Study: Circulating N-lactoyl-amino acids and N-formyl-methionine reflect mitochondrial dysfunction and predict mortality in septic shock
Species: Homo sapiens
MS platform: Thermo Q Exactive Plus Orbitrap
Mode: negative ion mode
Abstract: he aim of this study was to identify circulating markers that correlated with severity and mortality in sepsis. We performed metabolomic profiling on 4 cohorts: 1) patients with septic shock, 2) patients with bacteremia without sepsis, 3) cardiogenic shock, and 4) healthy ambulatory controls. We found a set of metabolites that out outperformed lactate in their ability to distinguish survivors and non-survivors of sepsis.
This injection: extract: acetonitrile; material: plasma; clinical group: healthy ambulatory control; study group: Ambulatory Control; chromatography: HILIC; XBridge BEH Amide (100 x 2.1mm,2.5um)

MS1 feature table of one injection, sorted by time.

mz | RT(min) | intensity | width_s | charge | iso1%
647.972 | 6.22 | 3.7e5 | 11 | - | -
545.973 | 6.22 | 3.4e5 | 20 | - | -
329.988 | 6.22 | 2.8e5 | 13 | - | -
966.959 | 6.22 | 2.7e5 | 15 | - | -
673.028 | 6.22 | 2.6e5 | 9 | - | -
686.519 | 6.22 | 2.0e5 | 6 | - | -
117.259 | 6.22 | 1.8e5 | 5 | - | -
124.998 | 6.22 | 1.5e5 | 20 | - | -
70.451 | 6.22 | 1.4e5 | 9 | - | -
504.971 | 6.22 | 1.3e5 | 8 | - | -
140.109 | 6.24 | 7.5e5 | 23 | - | -
141.934 | 6.24 | 7.4e5 | 24 | - | -
127.997 | 6.24 | 6.4e5 | 7 | - | -
575.495 | 6.24 | 5.9e5 | 6 | - | -
768.021 | 6.24 | 5.8e5 | 10 | - | -
885.965 | 6.24 | 5.1e5 | 6 | - | -
472.037 | 6.24 | 3.7e5 | 11 | - | -
780.503 | 6.24 | 3.7e5 | 9 | - | -
113.993 | 6.24 | 3.3e5 | 36 | - | -
897.947 | 6.24 | 2.3e5 | 14 | - | -
73.002 | 6.24 | 2.2e5 | 6 | - | -
856.943 | 6.24 | 2.2e5 | 15 | - | -
770.976 | 6.24 | 1.9e5 | 5 | - | -
166.994 | 6.24 | 1.6e5 | 8 | - | -
101.011 | 6.24 | 1.6e5 | 8 | - | -
638.946 | 6.24 | 1.1e5 | 8 | - | -
532.983 | 6.26 | 7.1e5 | 23 | - | -
751.482 | 6.26 | 4.7e5 | 10 | - | -
429.024 | 6.26 | 2.4e5 | 33 | - | -
802.953 | 6.26 | 2.4e5 | 15 | - | -
587.476 | 6.26 | 2.4e5 | 11 | - | -
360.990 | 6.26 | 1.6e5 | 7 | - | -
91.030 | 6.26 | 1.6e5 | 9 | - | -
442.993 | 6.26 | 1.5e5 | 11 | - | -
606.971 | 6.28 | 5.1e5 | 13 | - | -
100.010 | 6.28 | 4.2e5 | 39 | - | -
598.956 | 6.28 | 3.5e5 | 29 | - | -
87.009 | 6.30 | 6.6e5 | 5 | - | -
128.035 | 6.30 | 2.6e5 | 10 | - | -
341.109 | 6.30 | 2.1e5 | 3 | - | -
113.024 | 6.30 | 2.0e5 | 6 | - | -
96.009 | 6.30 | 1.8e5 | 26 | - | -
401.131 | 6.30 | 1.4e5 | 5 | - | -
71.014 | 6.30 | 1.3e5 | 18 | - | -
166.984 | 6.32 | 5.8e5 | 5 | - | -
132.030 | 6.32 | 5.5e5 | 8 | - | -
621.036 | 6.32 | 3.7e5 | 5 | - | -
663.047 | 6.32 | 3.3e5 | 5 | - | -
457.031 | 6.32 | 2.8e5 | 5 | - | -
293.176 | 6.32 | 1.8e5 | 5 | - | -
227.005 | 6.32 | 1.2e5 | 7 | - | -
72.009 | 6.32 | 1.2e5 | 17 | - | -
197.093 | 6.32 | 1.2e5 | 5 | - | -
221.067 | 6.32 | 8.2e4 | 22 | - | -
693.059 | 6.33 | 6.5e5 | 5 | 1 | 48
651.094 | 6.33 | 4.1e5 | 5 | - | -
117.019 | 6.33 | 3.7e5 | 7 | - | -
395.056 | 6.33 | 3.3e5 | 5 | - | -
135.027 | 6.33 | 3.2e5 | 6 | - | -
261.073 | 6.33 | 3.1e5 | 5 | - | -
539.034 | 6.33 | 2.7e5 | 5 | - | -
117.016 | 6.33 | 2.7e5 | 6 | - | -
431.023 | 6.33 | 2.7e5 | 5 | - | -
351.009 | 6.33 | 2.6e5 | 5 | - | -
121.044 | 6.33 | 2.2e5 | 6 | - | -
255.233 | 6.33 | 1.9e5 | 36 | - | -
190.036 | 6.33 | 1.8e5 | 5 | - | -
201.025 | 6.33 | 1.7e5 | 6 | - | -
115.004 | 6.33 | 1.5e5 | 6 | - | -
122.025 | 6.33 | 1.4e5 | 6 | - | -
523.002 | 6.33 | 1.4e5 | 5 | - | -
102.056 | 6.33 | 9.2e4 | 7 | - | -
247.094 | 6.33 | 9.1e4 | 6 | - | -
105.047 | 6.33 | 7.6e4 | 21 | - | -
112.040 | 6.33 | 7.2e4 | 5 | - | -
189.088 | 6.33 | 6.1e4 | 5 | - | -
283.029 | 6.33 | 5.8e4 | 5 | - | -
173.009 | 6.35 | 6.0e5 | 6 | - | -
140.109 | 6.35 | 1.2e5 | 10 | - | -
196.055 | 6.35 | 9.7e4 | 7 | - | -
112.986 | 6.35 | 7.8e4 | 22 | - | -
96.970 | 6.35 | 7.5e4 | 14 | - | -
644.998 | 6.35 | 6.8e4 | 7 | - | -
110.025 | 6.35 | 5.7e4 | 22 | - | -
154.012 | 6.37 | 9.0e4 | 11 | - | -
132.020 | 6.37 | 5.9e4 | 21 | - | -
126.905 | 6.37 | 5.3e4 | 19 | - | -
224.999 | 6.37 | 4.2e4 | 10 | - | -
370.980 | 6.37 | 4.0e4 | 10 | - | -
124.006 | 6.37 | 3.6e4 | 7 | - | -
112.937 | 6.39 | 7.2e5 | 6 | - | -
164.978 | 6.39 | 2.6e5 | 14 | - | -
91.030 | 6.39 | 2.2e5 | 8 | - | -
182.989 | 6.39 | 1.5e5 | 14 | - | -
158.989 | 6.39 | 1.0e5 | 21 | - | -
162.960 | 6.39 | 1.0e5 | 13 | - | -
228.932 | 6.39 | 9.2e4 | 10 | - | -
122.968 | 6.39 | 5.2e4 | 12 | - | -
166.062 | 6.39 | 4.4e4 | 16 | - | -
141.130 | 6.39 | 3.5e4 | 6 | - | -
204.971 | 6.41 | 7.2e5 | 16 | 1 | 5
286.974 | 6.41 | 5.2e5 | 14 | - | -
270.943 | 6.41 | 2.4e5 | 14 | - | -
352.946 | 6.41 | 2.3e5 | 11 | - | -
434.949 | 6.41 | 1.9e5 | 10 | - | -
516.952 | 6.41 | 1.4e5 | 10 | - | -
188.939 | 6.41 | 1.3e5 | 11 | - | -
310.935 | 6.41 | 1.1e5 | 10 | - | -
392.938 | 6.41 | 1.1e5 | 10 | - | -
540.913 | 6.41 | 8.5e4 | 9 | - | -
174.955 | 6.41 | 6.1e4 | 9 | - | -
196.983 | 6.41 | 5.5e4 | 16 | - | -
728.880 | 6.41 | 4.5e4 | 6 | - | -
580.905 | 6.41 | 4.1e4 | 6 | - | -
122.036 | 6.41 | 4.0e4 | 16 | - | -
564.874 | 6.41 | 3.6e4 | 6 | - | -
416.900 | 6.41 | 3.4e4 | 5 | - | -
108.020 | 6.41 | 3.3e4 | 16 | - | -
581.914 | 6.41 | 2.9e4 | 6 | - | -
680.959 | 6.41 | 2.9e4 | 9 | - | -
528.932 | 6.41 | 2.8e4 | 7 | - | -
215.067 | 6.43 | 7.5e5 | 6 | 1 | 10
255.060 | 6.43 | 3.9e5 | 6 | - | -
255.048 | 6.43 | 2.3e5 | 6 | - | -
277.042 | 6.43 | 1.7e5 | 5 | - | -
144.976 | 6.43 | 1.6e5 | 14 | - | -
474.941 | 6.43 | 9.8e4 | 9 | - | -
178.072 | 6.43 | 8.4e4 | 10 | - | -
92.026 | 6.43 | 7.8e4 | 22 | - | -
359.045 | 6.43 | 6.6e4 | 6 | - | -
622.917 | 6.43 | 6.5e4 | 7 | - | -
141.043 | 6.43 | 3.5e4 | 6 | - | -
244.113 | 6.43 | 3.2e4 | 5 | - | -
128.045 | 6.43 | 3.0e4 | 16 | - | -
186.039 | 6.43 | 2.9e4 | 13 | - | -
426.961 | 6.43 | 2.8e4 | 7 | - | -
487.931 | 6.43 | 2.8e4 | 5 | - | -
353.149 | 6.45 | 7.4e5 | 16 | - | -
185.076 | 6.45 | 4.9e5 | 13 | - | -
105.038 | 6.45 | 2.8e5 | 16 | - | -
229.094 | 6.45 | 2.5e5 | 13 | - | -
508.219 | 6.45 | 2.3e5 | 11 | - | -
285.989 | 6.45 | 1.5e5 | 10 | - | -
335.139 | 6.45 | 1.3e5 | 9 | - | -
435.153 | 6.45 | 1.1e5 | 10 | - | -
352.146 | 6.45 | 1.1e5 | 16 | - | -
101.981 | 6.45 | 5.3e4 | 7 | - | -
391.123 | 6.45 | 5.2e4 | 11 | - | -
114.936 | 6.45 | 4.7e4 | 21 | - | -
311.097 | 6.45 | 4.2e4 | 9 | - | -
120.038 | 6.45 | 4.1e4 | 17 | - | -
99.010 | 6.45 | 4.0e4 | 16 | - | -
507.215 | 6.45 | 3.8e4 | 10 | - | -
288.998 | 6.45 | 3.8e4 | 7 | - | -
184.073 | 6.45 | 3.6e4 | 5 | - | -
171.041 | 6.45 | 3.6e4 | 16 | - | -
531.889 | 6.45 | 3.4e4 | 5 | - | -
156.998 | 6.45 | 3.2e4 | 14 | - | -
291.121 | 6.45 | 2.9e4 | 6 | - | -
662.909 | 6.45 | 2.9e4 | 7 | - | -
416.145 | 6.47 | 2.5e5 | 7 | - | -
389.126 | 6.47 | 1.6e5 | 12 | - | -
149.055 | 6.47 | 8.8e4 | 13 | - | -
87.020 | 6.47 | 6.0e4 | 21 | - | -
344.958 | 6.47 | 4.6e4 | 17 | - | -
412.167 | 6.47 | 4.5e4 | 5 | - | -
302.948 | 6.47 | 4.5e4 | 9 | - | -
134.047 | 6.47 | 4.3e4 | 17 | - | -
415.142 | 6.47 | 3.4e4 | 9 | - | -
137.996 | 6.47 | 2.9e4 | 15 | - | -
704.919 | 6.47 | 2.9e4 | 7 | - | -
144.066 | 6.47 | 2.9e4 | 12 | - | -
112.999 | 6.47 | 2.8e4 | 15 | - | -
495.174 | 6.47 | 2.7e4 | 6 | - | -
96.959 | 6.49 | 7.3e5 | 9 | - | -
365.988 | 6.49 | 6.4e4 | 5 | - | -
279.233 | 6.49 | 2.7e4 | 12 | - | -
344.006 | 6.52 | 3.8e5 | 7 | - | -
318.020 | 6.52 | 1.2e5 | 6 | - | -
296.087 | 6.52 | 9.6e4 | 4 | - | -
274.105 | 6.54 | 6.4e5 | 6 | 1 | 12
137.036 | 6.54 | 2.7e5 | 11 | - | -
261.073 | 6.54 | 1.4e5 | 10 | - | -
224.906 | 6.54 | 7.1e4 | 6 | - | -
237.871 | 6.54 | 5.5e4 | 9 | - | -
92.043 | 6.54 | 5.0e4 | 9 | - | -
136.028 | 6.54 | 4.8e4 | 7 | - | -
464.872 | 6.54 | 4.5e4 | 6 | - | -
120.057 | 6.54 | 4.2e4 | 17 | - | -
242.985 | 6.54 | 4.1e4 | 16 | - | -
82.954 | 6.54 | 3.2e4 | 10 | - | -
88.988 | 6.56 | 7.6e5 | 5 | - | -
190.036 | 6.56 | 6.6e5 | 5 | - | -
238.892 | 6.56 | 6.4e5 | 5 | - | -
97.960 | 6.56 | 6.3e5 | 5 | - | -
173.009 | 6.56 | 6.0e5 | 12 | - | -
260.873 | 6.56 | 5.9e5 | 6 | - | -
336.859 | 6.56 | 4.4e5 | 4 | - | -
282.948 | 6.56 | 3.5e5 | 9 | - | -
358.841 | 6.56 | 3.1e5 | 4 | - | -
380.823 | 6.56 | 2.7e5 | 4 | - | -
411.020 | 6.56 | 2.5e5 | 5 | 1 | 27
402.805 | 6.56 | 2.4e5 | 4 | - | -
342.877 | 6.56 | 2.4e5 | 6 | - | -
114.933 | 6.56 | 1.8e5 | 5 | - | -
166.015 | 6.56 | 1.8e5 | 6 | - | -
120.938 | 6.56 | 1.4e5 | 5 | - | -
433.002 | 6.56 | 1.2e5 | 6 | - | -
116.983 | 6.56 | 1.1e5 | 7 | - | -
136.953 | 6.56 | 1.1e5 | 5 | - | -
180.943 | 6.56 | 1.0e5 | 5 | - | -
382.869 | 6.56 | 9.4e4 | 6 | - | -
134.916 | 6.56 | 8.5e4 | 6 | - | -
424.880 | 6.56 | 8.0e4 | 6 | - | -
454.984 | 6.56 | 7.2e4 | 6 | - | -
142.051 | 6.56 | 6.5e4 | 6 | - | -
276.847 | 6.56 | 5.0e4 | 5 | - | -
210.972 | 6.56 | 4.2e4 | 7 | - | -
448.841 | 6.56 | 3.9e4 | 6 | - | -
158.934 | 6.56 | 3.8e4 | 5 | - | -
102.038 | 6.56 | 3.1e4 | 15 | - | -
149.009 | 6.58 | 1.5e5 | 5 | - | -
111.009 | 6.58 | 1.4e5 | 10 | - | -
240.871 | 6.58 | 7.7e4 | 7 | - | -
114.980 | 6.58 | 4.7e4 | 16 | - | -
192.911 | 6.58 | 4.2e4 | 7 | - | -
227.104 | 6.58 | 3.6e4 | 6 | - | -
506.883 | 6.58 | 3.0e4 | 5 | - | -
239.872 | 6.58 | 2.8e4 | 6 | - | -
74.033 | 6.58 | 2.7e4 | 9 | - | -
159.030 | 6.58 | 2.6e4 | 11 | - | -
194.906 | 6.60 | 6.5e5 | 11 | - | -
240.938 | 6.60 | 2.3e5 | 9 | - | -
322.941 | 6.60 | 1.8e5 | 9 | - | -
306.910 | 6.60 | 1.1e5 | 7 | - | -
117.929 | 6.60 | 1.1e5 | 21 | - | -
195.906 | 6.60 | 9.5e4 | 12 | - | -
476.966 | 6.60 | 5.4e4 | 6 | - | -
346.902 | 6.60 | 4.6e4 | 7 | - | -
298.922 | 6.60 | 4.6e4 | 7 | - | -
236.953 | 6.60 | 4.2e4 | 12 | - | -
99.926 | 6.60 | 4.1e4 | 12 | - | -
264.899 | 6.60 | 3.1e4 | 6 | - | -
130.041 | 6.60 | 2.8e4 | 15 | - | -
195.051 | 6.62 | 4.4e5 | 5 | - | -
107.046 | 6.62 | 4.0e5 | 5 | - | -
191.056 | 6.62 | 2.7e5 | 6 | - | -
104.036 | 6.62 | 2.6e5 | 5 | - | -
118.051 | 6.62 | 2.4e5 | 4 | - | -
131.046 | 6.62 | 1.9e5 | 5 | - | -
166.984 | 6.62 | 1.3e5 | 8 | - | -
167.021 | 6.62 | 9.1e4 | 6 | - | -
220.945 | 6.62 | 5.9e4 | 4 | - | -
183.016 | 6.62 | 4.4e4 | 14 | - | -
129.019 | 6.64 | 7.2e5 | 10 | - | -
175.025 | 6.64 | 3.5e5 | 4 | - | -
373.010 | 6.64 | 3.0e5 | 5 | - | -
174.041 | 6.64 | 1.1e5 | 5 | - | -
94.005 | 6.64 | 3.3e4 | 19 | - | -
143.108 | 6.66 | 6.5e4 | 22 | - | -
288.398 | 6.70 | 7.8e5 | 6 | - | -
203.104 | 6.70 | 6.3e5 | 7 | - | -
114.056 | 6.70 | 5.1e5 | 6 | - | -
86.025 | 6.70 | 4.6e5 | 6 | - | -
87.032 | 6.70 | 2.3e5 | 6 | - | -
201.088 | 6.70 | 1.9e5 | 7 | - | -
674.035 | 6.70 | 1.7e5 | 7 | - | -
116.035 | 6.70 | 1.2e5 | 10 | - | -
659.569 | 6.72 | 7.7e5 | 3 | - | -
157.098 | 6.72 | 6.8e5 | 6 | - | -
292.101 | 6.72 | 6.4e5 | 6 | - | -
337.021 | 6.72 | 6.4e5 | 5 | - | -
989.105 | 6.72 | 6.4e5 | 5 | - | -
293.814 | 6.72 | 6.3e5 | 5 | - | -
288.391 | 6.72 | 6.2e5 | 5 | - | -
496.045 | 6.72 | 5.5e5 | 3 | - | -
169.977 | 6.72 | 4.8e5 | 5 | - | -
369.060 | 6.72 | 4.8e5 | 7 | - | -
77.298 | 6.72 | 4.8e5 | 6 | - | -
681.050 | 6.72 | 4.7e5 | 5 | - | -
168.006 | 6.72 | 4.6e5 | 3 | - | -
697.015 | 6.72 | 4.6e5 | 3 | - | -
73.232 | 6.72 | 4.3e5 | 3 | - | -
215.067 | 6.72 | 4.2e5 | 8 | - | -
663.061 | 6.72 | 4.1e5 | 6 | - | -
625.114 | 6.72 | 3.2e5 | 6 | - | -
73.023 | 6.72 | 2.9e5 | 6 | - | -
426.998 | 6.72 | 2.8e5 | 5 | - | -
101.048 | 6.72 | 2.3e5 | 5 | - | -
215.010 | 6.72 | 2.2e5 | 50 | - | -
332.027 | 6.74 | 4.3e5 | 5 | - | -
505.041 | 6.74 | 4.1e5 | 3 | - | -
85.005 | 6.74 | 3.7e5 | 111 | - | -
366.986 | 6.74 | 3.5e5 | 9 | - | -
305.099 | 6.74 | 3.4e5 | 3 | - | -
112.052 | 6.74 | 1.7e5 | 148 | - | -
100.041 | 6.74 | 9.0e4 | 10 | - | -
171.077 | 6.74 | 8.4e4 | 10 | - | -
84.009 | 6.74 | 7.2e4 | 10 | - | -
130.087 | 6.75 | 8.4e4 | 58 | - | -
403.100 | 6.77 | 1.7e5 | 5 | - | -
205.035 | 6.79 | 3.4e5 | 13 | - | -
391.009 | 6.79 | 3.4e5 | 14 | - | -
91.030 | 6.79 | 2.5e5 | 25 | - | -
935.194 | 6.79 | 1.4e5 | 6 | 1 | 38
96.009 | 6.79 | 1.4e5 | 257 | - | -
397.079 | 6.79 | 1.3e5 | 5 | - | -
112.937 | 6.79 | 1.0e5 | 8 | - | -
199.170 | 6.79 | 5.7e4 | 303 | - | -
189.004 | 6.79 | 5.6e4 | 6 | - | -
174.937 | 6.79 | 3.4e4 | 5 | - | -
135.971 | 6.79 | 3.3e4 | 19 | - | -
212.075 | 6.81 | 2.6e5 | 308 | - | -
307.078 | 6.81 | 2.3e5 | 6 | - | -
224.971 | 6.81 | 1.3e5 | 5 | - | -
957.175 | 6.81 | 8.8e4 | 9 | - | -
221.067 | 6.81 | 7.7e4 | 100 | - | -
185.076 | 6.81 | 6.3e4 | 105 | - | -
171.139 | 6.81 | 4.0e4 | 114 | - | -
87.009 | 6.83 | 5.4e5 | 6 | - | -
627.139 | 6.83 | 1.2e5 | 17 | 1 | 34
209.030 | 6.83 | 1.2e5 | 28 | - | -
191.110 | 6.83 | 1.1e5 | 6 | - | -
190.932 | 6.83 | 1.0e5 | 8 | - | -
219.015 | 6.83 | 9.7e4 | 7 | - | -
143.108 | 6.83 | 7.1e4 | 294 | - | -
152.047 | 6.83 | 5.3e4 | 8 | - | -
102.038 | 6.83 | 5.3e4 | 5 | - | -
261.073 | 6.83 | 5.2e4 | 19 | - | -
120.057 | 6.83 | 4.5e4 | 129 | - | -
105.019 | 6.83 | 3.1e4 | 112 | - | -
347.003 | 6.85 | 6.1e5 | 28 | - | -
85.030 | 6.85 | 3.0e5 | 8 | - | -
305.063 | 6.85 | 2.8e5 | 5 | - | -
348.999 | 6.85 | 2.2e5 | 27 | - | -
272.071 | 6.85 | 2.1e5 | 11 | - | -
255.233 | 6.85 | 1.9e5 | 251 | - | -
636.085 | 6.85 | 1.6e5 | 9 | 1 | 33
117.019 | 6.85 | 1.2e5 | 129 | - | -
389.061 | 6.85 | 9.1e4 | 12 | - | -
217.016 | 6.85 | 4.7e4 | 15 | - | -
235.046 | 6.85 | 4.5e4 | 5 | - | -
181.045 | 6.85 | 4.4e4 | 13 | - | -
160.911 | 6.85 | 4.3e4 | 8 | - | -
527.024 | 6.85 | 4.0e4 | 12 | - | -
158.994 | 6.85 | 3.3e4 | 8 | - | -
227.202 | 6.85 | 2.8e4 | 62 | - | -
96.970 | 6.87 | 5.1e5 | 9 | - | -
294.993 | 6.87 | 4.9e5 | 18 | - | -
665.085 | 6.87 | 1.6e5 | 18 | 1 | 39
74.025 | 6.87 | 9.9e4 | 474 | - | -
250.987 | 6.87 | 8.8e4 | 19 | - | -
280.043 | 6.87 | 8.1e4 | 9 | - | -
372.970 | 6.87 | 6.9e4 | 15 | - | -
649.120 | 6.87 | 6.4e4 | 15 | - | -
401.069 | 6.87 | 6.2e4 | 5 | - | -
141.011 | 6.87 | 6.0e4 | 19 | - | -
281.249 | 6.87 | 3.6e4 | 18 | - | -
138.037 | 6.87 | 3.1e4 | 31 | - | -
353.018 | 6.87 | 3.0e4 | 12 | - | -
130.023 | 6.87 | 2.9e4 | 37 | - | -
293.997 | 6.89 | 1.2e5 | 18 | - | -
703.033 | 6.89 | 1.1e5 | 15 | - | -
122.025 | 6.89 | 8.0e4 | 231 | - | -
687.068 | 6.89 | 7.8e4 | 18 | - | -
123.902 | 6.89 | 6.1e4 | 22 | - | -
434.019 | 6.89 | 4.7e4 | 17 | - | -
530.031 | 6.89 | 4.3e4 | 13 | - | -
138.020 | 6.89 | 3.8e4 | 16 | - | -
191.027 | 6.91 | 4.1e5 | 18 | - | -
191.006 | 6.91 | 9.1e4 | 22 | - | -
191.037 | 6.91 | 7.1e4 | 19 | - | -
106.041 | 6.91 | 6.6e4 | 269 | - | -
337.040 | 6.91 | 6.5e4 | 14 | - | -
114.936 | 6.91 | 5.5e4 | 13 | - | -
233.155 | 6.91 | 2.9e4 | 45 | - | -
116.026 | 6.91 | 2.8e4 | 52 | - | -
73.030 | 6.93 | 5.7e5 | 93 | - | -
87.009 | 6.93 | 5.0e5 | 16 | - | -
335.047 | 6.93 | 4.6e5 | 37 | - | -
112.012 | 6.93 | 2.3e5 | 20 | - | -
191.049 | 6.93 | 8.1e4 | 13 | - | -
207.015 | 6.93 | 4.0e4 | 22 | - | -
129.019 | 6.95 | 4.2e5 | 29 | - | -
433.015 | 6.95 | 2.9e5 | 24 | - | -
91.030 | 6.95 | 2.8e5 | 8 | - | -
143.916 | 6.95 | 1.3e5 | 62 | - | -
351.022 | 6.95 | 9.2e4 | 55 | - | -
196.976 | 6.95 | 9.1e4 | 8 | - | -
190.988 | 6.95 | 5.3e4 | 12 | - | -
247.057 | 6.95 | 4.0e4 | 6 | - | -
92.975 | 6.95 | 3.4e4 | 493 | - | -
341.109 | 6.95 | 3.3e4 | 6 | - | -
704.037 | 6.95 | 3.1e4 | 11 | - | -
131.071 | 6.95 | 2.7e4 | 44 | - | -
162.049 | 6.95 | 2.7e4 | 45 | - | -
357.029 | 6.97 | 2.5e5 | 52 | 1 | 11
191.108 | 6.97 | 1.6e5 | 11 | - | -
190.929 | 6.97 | 9.5e4 | 11 | - | -
503.162 | 6.97 | 6.4e4 | 8 | - | -
